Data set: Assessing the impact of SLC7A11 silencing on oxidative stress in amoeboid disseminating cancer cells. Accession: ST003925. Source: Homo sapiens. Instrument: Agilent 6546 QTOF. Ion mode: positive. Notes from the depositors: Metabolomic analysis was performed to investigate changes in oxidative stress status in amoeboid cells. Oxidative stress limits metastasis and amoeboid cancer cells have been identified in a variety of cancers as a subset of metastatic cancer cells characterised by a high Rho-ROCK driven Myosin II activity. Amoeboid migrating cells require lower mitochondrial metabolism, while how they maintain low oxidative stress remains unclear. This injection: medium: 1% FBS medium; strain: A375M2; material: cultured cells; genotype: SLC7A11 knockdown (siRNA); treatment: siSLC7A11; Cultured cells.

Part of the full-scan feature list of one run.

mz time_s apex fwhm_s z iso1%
204.122 310 6.0e4 10 1 12
136.075 311 3.2e5 30 - -
165.054 311 8.7e4 29 - -
119.049 312 9.5e4 32 - -
123.043 313 1.9e5 31 1 9
137.078 314 3.5e4 29 - -
147.043 315 4.4e4 31 1 12
330.927 318 4.4e4 12 1 10
123.054 326 2.8e4 36 1 16
273.050 343 3.7e4 15 - -
289.015 343 3.6e4 16 - -
251.068 344 3.5e4 15 1 12
214.917 345 1.6e5 229 1 3
390.880 347 6.5e4 223 - -
176.970 349 6.4e4 154 - -
198.940 351 2.8e4 142 - -
196.907 352 1.3e5 224 - -
428.827 353 3.4e4 140 1 7
155.081 362 1.6e5 13 1 9
158.960 379 8.1e4 182 - -
171.112 386 3.8e4 15 1 12
185.091 404 6.3e4 9 1 11
152.070 405 1.4e5 6 1 11
134.059 405 5.3e4 6 1 11
170.080 405 4.1e4 6 1 12
202.179 410 4.4e4 5 1 11
300.165 411 3.0e5 5 1 18
283.212 411 9.5e4 5 1 17
195.112 411 3.6e4 5 1 17
169.096 412 7.4e4 7 1 10
281.123 413 3.4e5 12 1 16
235.118 413 1.8e5 12 1 15
136.061 414 7.9e4 11 1 7
268.103 414 3.8e4 7 - -
344.057 415 1.5e5 5 1 15
322.075 415 3.4e4 5 1 16
327.078 417 3.3e4 5 1 18
136.075 418 3.7e5 5 1 9
123.043 418 2.1e5 5 1 8
165.054 418 1.1e5 5 1 10
